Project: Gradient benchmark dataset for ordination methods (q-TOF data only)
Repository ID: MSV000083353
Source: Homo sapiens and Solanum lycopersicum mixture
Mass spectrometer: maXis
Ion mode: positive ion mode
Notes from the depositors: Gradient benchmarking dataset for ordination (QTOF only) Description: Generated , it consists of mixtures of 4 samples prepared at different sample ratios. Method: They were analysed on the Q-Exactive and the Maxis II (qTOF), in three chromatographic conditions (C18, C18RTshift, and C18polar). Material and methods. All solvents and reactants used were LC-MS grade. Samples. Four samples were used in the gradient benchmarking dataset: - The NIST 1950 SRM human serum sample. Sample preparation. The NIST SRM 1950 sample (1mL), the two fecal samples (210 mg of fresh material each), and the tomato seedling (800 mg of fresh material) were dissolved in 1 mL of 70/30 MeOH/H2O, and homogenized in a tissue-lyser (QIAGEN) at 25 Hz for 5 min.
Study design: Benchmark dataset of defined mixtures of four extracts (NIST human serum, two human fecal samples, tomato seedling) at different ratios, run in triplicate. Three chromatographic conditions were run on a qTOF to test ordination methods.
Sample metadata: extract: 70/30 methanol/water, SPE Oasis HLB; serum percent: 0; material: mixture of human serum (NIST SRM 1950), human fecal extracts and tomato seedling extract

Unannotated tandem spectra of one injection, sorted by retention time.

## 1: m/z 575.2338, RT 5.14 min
{"msms": [[330.0964, 100], [450.1546, 91], [451.1573, 52], [331.0968, 31], [575.2297, 20], [332.1007, 12], [126.0919, 11], [166.0870, 9], [452.1704, 9], [297.1138, 9], [255.2121, 8], [273.2267, 8], [286.1396, 8], [253.1025, 7], [202.0826, 7], [193.0792, 7], [377.2200, 6], [430.2144, 6], [221.0931, 6], [304.1312, 6], [222.1456, 6], [139.0791, 6]]}

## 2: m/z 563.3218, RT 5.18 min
{"msms": [[420.2257, 100], [421.2370, 70], [362.2250, 54], [377.2434, 27], [348.2036, 17], [545.3011, 17], [561.3383, 16], [422.2462, 16], [255.1474, 15], [403.2224, 12], [301.1610, 12], [528.2798, 11], [527.2955, 10], [546.3120, 10], [144.0815, 9], [257.1644, 9], [378.2567, 9], [349.2172, 9], [546.2922, 7], [302.1334, 7], [356.1344, 7], [215.1819, 6]]}

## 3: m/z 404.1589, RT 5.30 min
{"msms": [[259.0858, 100], [277.0963, 82], [260.0890, 39], [278.0977, 32], [305.0963, 21], [404.1581, 11], [287.0757, 8], [117.9568, 7], [358.1593, 6], [205.0894, 5], [259.0341, 5], [297.2560, 5], [306.1031, 5], [321.2079, 5], [172.1116, 4], [282.1550, 4], [117.0672, 4], [261.0870, 4], [260.0434, 4], [149.0328, 4], [226.1505, 4], [296.3069, 4]]}

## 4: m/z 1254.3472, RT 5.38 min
{"msms": [[187.1063, 100], [1254.3585, 28], [155.0729, 21], [1191.9669, 13], [316.1476, 13], [129.1036, 11], [1192.3179, 10], [499.2982, 10], [298.1433, 9], [428.2531, 8], [188.1095, 8], [242.1886, 7], [646.3537, 7], [209.0936, 6], [962.4617, 6], [329.1516, 6], [213.1128, 6], [1192.6191, 6], [946.5263, 6], [141.0536, 6], [717.3974, 5], [173.0821, 5]]}

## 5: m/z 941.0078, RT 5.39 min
{"msms": [[187.1076, 100], [209.0924, 11], [129.1025, 11], [188.1117, 10], [316.1497, 9], [298.1384, 8], [499.2867, 5], [242.1852, 5], [181.0972, 4], [849.3950, 3], [720.3553, 3], [428.2542, 3]]}

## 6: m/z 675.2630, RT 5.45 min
{"msms": [[675.2664, 100], [660.2352, 10], [645.2337, 6], [602.0338, 6], [661.2383, 5], [555.2070, 5], [662.2325, 4], [145.0480, 4], [556.2042, 4], [163.0771, 4], [644.2477, 3], [617.2355, 3], [643.2286, 3], [657.2422, 3], [673.3607, 3], [193.0861, 3], [233.1148, 3], [623.0296, 3], [436.2119, 3], [573.1915, 3], [622.0234, 3], [573.2289, 3]]}

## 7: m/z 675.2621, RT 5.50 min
{"msms": [[675.2682, 100], [644.2448, 30], [645.2526, 17], [643.2431, 17], [657.2516, 16], [658.2606, 9], [646.2484, 6], [659.2574, 4], [497.1814, 4], [616.2141, 3], [660.2550, 3], [673.3497, 3], [647.2535, 3], [556.1851, 2], [557.1942, 2], [558.2070, 2], [295.1430, 2], [499.1751, 2], [510.2191, 2], [559.2100, 1], [498.1905, 1], [661.2340, 1]]}

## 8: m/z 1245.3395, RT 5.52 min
{"msms": [[187.1072, 100], [651.2913, 50], [155.0711, 28], [650.2797, 17], [316.1471, 16], [1243.3563, 15], [652.2814, 14], [499.2820, 14], [209.0904, 12], [298.1419, 11], [199.0943, 11], [129.0999, 9], [173.0826, 9], [1243.6812, 9], [1242.7012, 8], [481.2709, 8], [1243.0214, 7], [612.3779, 6], [188.1122, 6], [1242.6581, 5], [242.1894, 5], [300.1569, 5]]}

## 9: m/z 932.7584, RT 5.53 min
{"msms": [[187.1070, 100], [209.0928, 14], [129.1027, 11], [188.1096, 9], [298.1396, 8], [499.2877, 7], [720.3580, 4], [316.1490, 4], [242.1862, 4], [181.0957, 4], [612.3719, 4], [428.2504, 3]]}

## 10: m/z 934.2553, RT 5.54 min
{"msms": [[187.1073, 100], [129.1020, 16], [209.0910, 11], [188.1113, 11], [499.2894, 10], [298.1409, 7], [316.1489, 6], [181.0959, 4], [481.2769, 4], [242.1854, 3], [187.0720, 3]]}

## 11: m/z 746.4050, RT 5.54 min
{"msms": [[187.1067, 100], [129.1011, 31], [102.0562, 28], [209.0910, 16], [499.2812, 13], [188.1087, 11], [180.0963, 11], [130.1072, 10], [159.0729, 10], [201.0835, 10], [244.1015, 9], [214.1158, 9], [201.1199, 8], [187.0737, 8], [300.1499, 8], [242.1867, 7], [215.1062, 7], [353.1782, 7], [199.0711, 7], [410.2385, 7], [328.1980, 6], [136.0577, 6]]}

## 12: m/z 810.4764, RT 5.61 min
{"msms": [[354.1190, 100], [810.4759, 50], [196.0954, 38], [372.1288, 37], [205.1960, 27], [355.1191, 18], [439.3559, 17], [178.0871, 14], [177.1631, 12], [413.2628, 12], [149.1298, 11], [215.1801, 11], [247.1674, 11], [206.1982, 8], [288.0591, 8], [189.1597, 8], [109.1030, 8], [391.2761, 8], [159.0931, 8], [201.1623, 6], [373.2709, 6], [297.1370, 6]]}

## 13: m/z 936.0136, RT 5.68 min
{"msms": [[201.1225, 100], [202.1267, 18], [187.1048, 11], [209.0919, 10], [500.2159, 10], [599.2831, 9], [129.1004, 8], [499.2967, 8], [102.0575, 7], [503.3755, 6], [203.1352, 5], [290.0816, 5], [387.1311, 5], [171.1124, 5], [500.2864, 4], [155.0660, 4], [527.7906, 4], [217.1040, 4], [501.2257, 4], [782.4088, 4], [201.0738, 4], [495.2968, 4]]}

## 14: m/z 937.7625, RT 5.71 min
{"msms": [[201.1233, 100], [129.1014, 19], [202.1264, 11], [330.1606, 11], [209.0901, 10], [203.1433, 6], [104.0704, 6], [312.1486, 6], [333.2429, 5], [720.3679, 5], [191.0985, 5], [410.2472, 5], [935.6182, 5], [290.0908, 5], [86.0969, 5], [501.3108, 4], [443.2106, 4], [384.2410, 4], [242.1856, 4], [317.1766, 4], [592.2629, 4], [591.1398, 4]]}

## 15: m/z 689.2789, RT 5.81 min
{"msms": [[689.2734, 100], [658.2581, 26], [671.2641, 19], [657.2488, 15], [659.2602, 13], [660.2665, 9], [672.2608, 6], [557.1996, 4], [497.1705, 4], [556.1833, 4], [602.0097, 3], [674.2928, 3], [540.0000, 3], [673.2654, 2], [558.1973, 2], [661.2668, 2], [687.4124, 2], [671.1945, 2], [657.1403, 2], [622.0264, 2], [559.2177, 2], [498.1789, 2]]}

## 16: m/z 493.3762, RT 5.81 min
{"msms": [[475.3615, 100], [493.3740, 87], [457.3518, 59], [476.3676, 50], [173.1050, 19], [458.3596, 17], [165.0892, 15], [477.3680, 11], [473.3397, 9], [491.3510, 9], [258.1426, 7], [205.1171, 7], [161.0989, 6], [151.0757, 6], [201.1655, 6], [475.2431, 6], [201.1427, 5], [282.2185, 5], [133.0996, 5], [219.1321, 5], [249.2176, 4], [149.1368, 4]]}

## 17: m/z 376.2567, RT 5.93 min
{"msms": [[376.2533, 100], [302.1827, 38], [292.1977, 35], [209.1257, 27], [293.1836, 21], [275.1730, 17], [218.1258, 13], [303.1848, 7], [125.0713, 7], [208.1443, 6], [219.1127, 6], [358.2448, 4], [210.1083, 3], [210.1256, 3], [126.0509, 3], [276.1774, 3], [343.2192, 3], [294.1884, 2], [357.2701, 2], [190.9615, 2], [191.1082, 2], [192.1049, 2]]}

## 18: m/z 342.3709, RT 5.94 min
{"msms": [[342.3678, 100], [186.2189, 12], [202.2145, 9], [184.2024, 4], [200.1976, 1], [185.2060, 1], [83.0894, 1], [163.0723, 1], [256.1415, 1], [228.9772, 1], [241.1225, 1], [121.0982, 1], [131.8260, 1], [113.0534, 1]]}

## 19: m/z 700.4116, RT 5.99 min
{"msms": [[308.1228, 100], [309.1271, 18], [415.2709, 7], [413.2367, 4], [241.1624, 4], [168.0945, 4], [415.2072, 4], [221.1131, 4], [310.1289, 4], [566.2797, 3], [186.1298, 3], [413.1566, 3], [308.0555, 3], [137.0548, 3], [567.2805, 3]]}

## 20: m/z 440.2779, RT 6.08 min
{"msms": [[299.2545, 100], [300.2639, 19], [243.2266, 14], [268.2646, 7], [147.1150, 6], [273.2156, 6], [161.1296, 5], [200.1477, 4], [285.2401, 4], [163.1459, 4], [149.0970, 4], [131.0858, 4], [321.1994, 3], [218.1506, 3], [109.0984, 3], [274.2243, 3], [241.1923, 3], [149.1333, 3], [199.1511, 3], [162.1306, 3], [176.1466, 3], [139.0713, 3]]}

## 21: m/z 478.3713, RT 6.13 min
{"msms": [[478.3688, 100], [104.1063, 67], [149.0951, 33], [132.0995, 33], [165.0890, 29], [189.1221, 25], [447.2321, 9], [175.1137, 7], [257.2244, 5], [121.0982, 5], [203.1382, 5], [179.1398, 4], [133.1068, 4], [318.2155, 4], [213.1617, 4], [190.0721, 4], [435.2406, 4], [161.0933, 4], [86.0976, 4], [475.3515, 4], [466.2488, 3], [414.2691, 3]]}

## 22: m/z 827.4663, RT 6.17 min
{"msms": [[437.1890, 100], [438.1932, 24], [299.2549, 11], [439.1962, 4]]}

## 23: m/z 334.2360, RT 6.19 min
{"msms": [[334.2340, 100], [123.0422, 36], [86.0940, 13], [224.1974, 6], [112.0749, 4], [145.1014, 3], [163.0753, 3], [121.0992, 2], [215.1722, 2], [156.1362, 2], [87.0998, 2], [154.1180, 2], [109.0994, 2], [140.1052, 2], [107.0868, 2], [107.0483, 2], [123.0158, 2], [210.1832, 2], [149.0562, 2], [124.0426, 1], [86.0738, 1], [225.1989, 1]]}

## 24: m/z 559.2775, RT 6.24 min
{"msms": [[474.1873, 100], [201.0519, 53], [192.1013, 52], [326.1343, 52], [298.1399, 51], [361.1022, 33], [112.0739, 33], [251.1719, 30], [324.1609, 25], [475.1940, 24], [213.0511, 21], [243.0619, 20], [389.0977, 19], [274.1385, 18], [166.0882, 17], [446.1961, 17], [333.1101, 16], [225.0492, 12], [299.1371, 11], [135.0459, 11], [362.1096, 11], [211.0702, 10]]}

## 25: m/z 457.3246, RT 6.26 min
{"msms": [[165.0892, 100], [457.3224, 65], [166.0952, 23], [119.0863, 18], [149.0943, 17], [455.3093, 13], [173.1264, 10], [285.2435, 10], [203.1363, 9], [203.1703, 9], [229.2030, 9], [179.0979, 8], [107.0828, 8], [205.1184, 8], [109.0656, 8], [189.1684, 8], [189.1283, 8], [201.1597, 7], [331.2072, 7], [215.1740, 7], [203.1073, 7], [175.1433, 7]]}

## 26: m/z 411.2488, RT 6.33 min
{"msms": [[411.2468, 100], [197.1293, 2], [95.0836, 2], [325.2477, 2], [185.1317, 2], [238.2530, 2], [187.1408, 1], [174.1327, 1], [96.0820, 1], [310.3031, 1], [155.0841, 1], [241.0813, 1], [120.0599, 1], [293.2302, 1], [409.2182, 1]]}

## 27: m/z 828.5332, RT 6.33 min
{"msms": [[299.2555, 100], [440.2750, 47], [422.2621, 23], [300.2563, 20], [441.2759, 15], [437.1900, 12], [268.2618, 11], [379.2208, 9], [438.1933, 7], [198.0518, 5], [216.0610, 5], [441.2072, 5], [301.2586, 4], [269.2594, 4], [380.2249, 4], [371.2519, 3]]}

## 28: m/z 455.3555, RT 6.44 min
{"msms": [[191.1774, 100], [189.1619, 69], [201.1606, 64], [203.1771, 54], [219.1724, 45], [159.1120, 39], [119.0824, 37], [135.1135, 31], [121.0988, 31], [217.1931, 30], [205.1933, 28], [133.0980, 27], [145.1017, 27], [175.1476, 25], [173.1295, 24], [217.1568, 23], [147.1179, 23], [192.1806, 22], [163.1492, 22], [109.0992, 20], [149.1312, 19], [161.1311, 18]]}

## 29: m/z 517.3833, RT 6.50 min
{"msms": [[517.3834, 100], [487.3745, 26], [515.3660, 11], [488.3796, 7], [435.1825, 4], [447.2347, 4], [453.1864, 3], [123.1135, 2], [448.2588, 2], [489.3897, 2], [514.3397, 2], [299.2618, 2], [194.1297, 2], [164.0650, 2], [497.3610, 2], [337.2734, 2], [134.1050, 2], [240.0930, 2], [485.3472, 2], [183.0992, 1], [252.1234, 1], [417.1825, 1]]}

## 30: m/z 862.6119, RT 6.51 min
{"msms": [[299.2543, 100], [440.2758, 63], [422.2585, 28], [300.2689, 13], [441.2928, 13], [155.0677, 11], [193.1236, 10], [268.2624, 9], [216.0644, 8], [423.2715, 8], [399.1791, 8], [243.0835, 7], [379.2191, 6], [163.1154, 6], [437.1941, 5], [409.3015, 5], [269.2796, 5], [413.2608, 5], [547.3546, 5], [138.0936, 5], [246.1375, 5]]}

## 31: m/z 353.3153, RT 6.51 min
{"msms": [[353.3134, 100], [309.2863, 14], [265.2600, 11], [266.2629, 4], [337.2591, 3], [335.3018, 3], [185.0694, 3], [279.8798, 3], [135.1185, 3], [82.0516, 2], [217.1596, 2], [227.1772, 2]]}

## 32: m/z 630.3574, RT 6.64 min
{"msms": [[162.0744, 100], [155.0084, 94], [229.0466, 24], [173.0209, 13], [144.0615, 9], [162.0225, 8], [98.9708, 8], [147.1140, 7], [395.2531, 7], [469.2939, 6], [628.4100, 6], [163.0863, 6], [354.1412, 6], [181.0689, 5], [267.1237, 5]]}

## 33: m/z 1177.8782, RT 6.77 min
{"msms": [[357.2772, 100], [358.2807, 24], [375.2880, 16], [785.5891, 11], [339.2669, 6], [786.5927, 5], [376.2914, 4]]}

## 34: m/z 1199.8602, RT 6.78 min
{"msms": [[415.2802, 100], [416.2837, 26], [807.5709, 11], [808.5737, 6], [433.2906, 4], [417.2868, 3]]}

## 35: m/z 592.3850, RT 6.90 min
{"msms": [[217.1295, 100], [592.3881, 42], [199.1178, 16], [182.0912, 13], [157.0972, 10], [320.1358, 10], [158.0833, 10], [218.1302, 9], [288.1184, 7], [261.0942, 6], [200.1022, 6], [286.1485, 5], [243.0880, 4], [112.0867, 4], [114.1023, 3]]}

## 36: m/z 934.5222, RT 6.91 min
{"msms": [[484.2225, 100], [371.1396, 100], [597.3040, 64], [485.2278, 41], [456.2291, 34], [274.0853, 30], [343.1396, 29], [171.1113, 23], [598.3116, 22], [203.1405, 21], [143.1183, 21], [372.1391, 19], [260.1596, 14], [666.3248, 14], [211.1427, 13], [684.3362, 13], [737.3635, 13], [183.1489, 13], [341.2209, 12], [542.3220, 12], [430.2670, 12], [242.1470, 12]]}

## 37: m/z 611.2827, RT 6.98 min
{"msms": [[611.2832, 100], [301.1522, 7], [333.1561, 6], [552.2658, 6], [165.0891, 5], [337.2064, 4], [267.1043, 4], [169.0861, 4], [290.1451, 3], [221.1028, 3], [95.0798, 3], [171.1131, 3], [315.1537, 3], [304.1629, 3], [546.1655, 3], [283.1182, 3], [146.0824, 3], [228.0832, 3], [277.2089, 3], [112.0783, 3], [311.1217, 3], [206.1210, 3]]}

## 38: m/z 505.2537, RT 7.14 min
{"msms": [[195.0021, 100], [142.1197, 21], [311.2563, 20], [502.3615, 12], [503.3589, 10], [133.0993, 10], [488.3689, 9], [95.0815, 8], [109.1012, 8], [121.0984, 7], [176.9989, 7], [268.2998, 7], [485.3610, 7], [503.2892, 7], [213.9525, 7], [486.3586, 6], [149.1346, 6], [155.0715, 6], [316.9756, 6], [312.2647, 6], [273.2032, 6], [223.0385, 5]]}

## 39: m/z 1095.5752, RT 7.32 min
{"msms": [[539.2880, 100], [239.2357, 30], [540.2910, 26], [313.2736, 13], [190.9996, 7], [541.2889, 7], [257.2442, 4], [240.2397, 4], [209.0093, 4]]}

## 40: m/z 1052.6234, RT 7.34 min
{"msms": [[496.3391, 100], [184.0738, 37], [497.3434, 30], [104.1067, 16], [579.2746, 14], [478.3297, 9], [353.2615, 7], [580.2869, 5], [498.3452, 4], [354.2730, 3], [155.0705, 3], [596.2452, 3]]}

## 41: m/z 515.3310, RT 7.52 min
{"msms": [[515.3348, 100], [513.3575, 19], [231.0282, 10], [351.2472, 9], [263.2408, 9], [352.2582, 8], [222.1820, 7], [339.2248, 7], [512.2850, 6], [403.2210, 6], [159.1134, 6], [197.0766, 6], [81.0662, 6], [337.1924, 5], [177.1218, 5], [185.9404, 5], [109.1035, 5], [199.1152, 5], [296.2439, 5], [258.0279, 5]]}

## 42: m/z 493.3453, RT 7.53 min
{"msms": [[165.0907, 100], [166.0931, 15], [184.0721, 15], [205.1225, 7], [164.0803, 7], [456.3162, 6], [104.1071, 5], [474.3369, 4], [149.0965, 3]]}

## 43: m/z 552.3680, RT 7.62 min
{"msms": [[151.0749, 100], [191.1051, 38], [413.3433, 27], [177.0907, 17], [205.1240, 16], [137.0613, 8], [152.0760, 8], [414.3425, 8], [165.0913, 7], [130.0859, 6], [335.2168, 5], [206.1260, 5], [350.3538, 5], [503.3345, 4], [413.3084, 4], [499.3112, 4], [145.1072, 4], [166.0950, 4], [203.1081, 4], [123.0791, 4], [109.1033, 3], [125.1296, 3]]}

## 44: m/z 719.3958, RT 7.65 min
{"msms": [[719.3965, 100], [491.2578, 30], [469.2080, 12], [492.2673, 10], [470.2135, 5], [251.1285, 4], [149.1304, 3], [233.1948, 3], [491.2007, 3], [107.0885, 2], [717.3837, 2], [123.0411, 2], [243.0731, 2], [140.0642, 2], [493.2588, 2], [97.0281, 2], [159.0686, 2]]}

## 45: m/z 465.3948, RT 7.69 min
{"msms": [[189.1274, 100], [149.0953, 80], [175.1111, 22], [203.1428, 17], [150.1000, 11], [190.1316, 10], [411.3610, 6], [412.3646, 5], [174.1027, 4], [313.2736, 3], [155.0080, 3]]}

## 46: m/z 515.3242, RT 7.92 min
{"msms": [[515.3262, 100], [497.3268, 21], [513.3539, 10], [498.3297, 9], [513.3177, 8], [499.3343, 7], [479.3189, 5], [333.2188, 5], [184.0771, 4], [135.1151, 4], [323.2614, 4], [485.3618, 4], [193.0873, 4], [139.1103, 3], [154.1008, 3], [149.0945, 3], [382.3036, 3], [121.1038, 3], [227.0749, 3], [97.0651, 3], [199.0222, 3], [111.0425, 3]]}

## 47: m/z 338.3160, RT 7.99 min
{"msms": [[268.2989, 100], [338.3166, 32], [269.3039, 25], [268.2617, 8], [310.3196, 4], [254.2813, 3]]}

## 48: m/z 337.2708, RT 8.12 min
{"msms": [[268.3011, 100], [269.3027, 15], [95.0869, 15], [109.1007, 7], [319.1948, 6], [223.1294, 5], [236.8790, 5], [248.9973, 5], [291.1541, 5]]}

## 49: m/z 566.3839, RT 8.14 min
{"msms": [[165.0908, 100], [427.3551, 11], [166.0945, 11], [205.1229, 6], [177.0910, 4], [426.3485, 3]]}

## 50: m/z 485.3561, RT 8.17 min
{"msms": [[485.3578, 100], [341.3073, 13], [204.9789, 8], [187.0394, 7], [186.9669, 7], [337.2001, 5], [150.9440, 5], [342.3062, 5], [299.1933, 4], [103.0546, 4], [224.9825, 4], [109.0993, 4], [168.9520, 4], [455.1899, 4], [87.1010, 4], [155.0094, 4], [231.1439, 4], [319.1930, 4], [473.2105, 4], [164.0869, 3], [206.9774, 3], [256.1779, 3]]}

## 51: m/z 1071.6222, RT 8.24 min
{"msms": [[593.2611, 100], [501.3562, 72], [594.2650, 34], [502.3567, 19], [622.0248, 11], [499.3374, 7], [593.1866, 6], [499.3817, 5], [501.2798, 4], [595.2683, 4], [503.3547, 4], [500.3810, 3], [283.1171, 3]]}

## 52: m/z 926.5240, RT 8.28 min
{"msms": [[484.2243, 100], [371.1388, 72], [597.3063, 58], [668.3501, 27], [456.2297, 26], [203.1425, 21], [372.1386, 21], [669.3466, 21], [485.2238, 20], [598.3028, 18], [810.4162, 17], [274.0833, 16], [683.4126, 15], [343.1462, 15], [491.2727, 15], [171.1121, 15], [260.1606, 14], [143.1193, 13], [483.2916, 13], [211.1451, 13], [740.3775, 12], [599.3070, 11]]}

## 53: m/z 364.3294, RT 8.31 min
{"msms": [[294.3151, 100], [364.3319, 65], [275.1528, 41], [211.1460, 29], [295.3203, 18], [283.2431, 13], [169.1022, 13], [183.1190, 13], [237.1609, 11], [170.1094, 11], [239.1301, 11], [197.1328, 9], [171.1155, 8], [257.1447, 8], [210.1411, 8], [212.1505, 7], [155.0808, 7], [297.2601, 7], [276.1577, 7], [252.1868, 6], [196.1251, 6], [309.2585, 6]]}

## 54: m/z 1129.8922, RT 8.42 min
{"msms": [[359.2949, 100], [360.2981, 29], [341.2827, 22], [323.2732, 13], [195.1378, 11], [209.1535, 8], [249.1841, 7], [342.2889, 6], [191.1806, 6], [263.1987, 6], [135.1166, 5], [205.1949, 5], [149.1335, 5], [324.2750, 4], [245.2282, 4], [169.1228, 4], [181.1240, 4], [377.3120, 3], [277.2164, 3], [163.1519, 3], [237.1831, 3]]}

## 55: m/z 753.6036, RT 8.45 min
{"msms": [[359.2926, 100], [323.2738, 26], [360.2953, 23], [341.2818, 22], [195.1347, 21], [149.1348, 19], [163.1464, 16], [249.1868, 14], [245.2250, 13], [177.1650, 11], [135.1159, 10], [181.1208, 10], [209.1522, 9], [203.1763, 8], [357.2790, 8], [751.3871, 7], [263.2024, 7], [217.1928, 6], [223.1693, 6], [191.1783, 6], [201.1675, 6], [237.1807, 6]]}

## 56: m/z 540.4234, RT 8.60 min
{"msms": [[340.3210, 100], [283.2599, 33], [341.3235, 27], [123.1178, 15], [102.0921, 15], [540.4296, 12], [366.3365, 9], [284.2646, 8], [342.3197, 4], [340.2543, 3], [300.2827, 3]]}

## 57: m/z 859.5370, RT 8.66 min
{"msms": [[859.5369, 100], [311.2643, 4], [287.1383, 3], [119.0861, 3], [373.3231, 3], [247.2137, 3], [189.0249, 2], [397.3343, 2], [475.2007, 2], [501.3649, 2]]}

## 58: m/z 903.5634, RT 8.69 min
{"msms": [[903.5649, 100], [485.3339, 2], [605.3002, 2], [304.9974, 2], [155.0692, 2], [345.2056, 1], [457.3591, 1], [227.0771, 1], [337.2801, 1], [195.0955, 1], [487.3670, 1], [628.3414, 1], [99.0340, 1]]}

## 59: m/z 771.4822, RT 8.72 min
{"msms": [[771.4843, 100], [184.0755, 5], [473.2792, 3], [687.9490, 2], [303.1493, 2], [263.1722, 2], [351.1656, 2], [253.1200, 2], [589.4855, 2], [334.1789, 2], [308.0881, 2]]}

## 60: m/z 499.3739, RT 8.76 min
{"msms": [[499.3746, 100], [469.3622, 38], [470.3710, 7], [155.0102, 7], [187.1446, 6], [497.3588, 5], [98.9816, 5], [218.9962, 5], [247.1730, 5], [109.0673, 4], [427.1927, 4], [337.2076, 4], [319.1991, 4], [257.0115, 3], [379.1555, 3], [121.1023, 3], [184.0766, 3], [239.1761, 2], [497.2878, 2], [171.0849, 2], [410.2984, 2], [181.0835, 2]]}
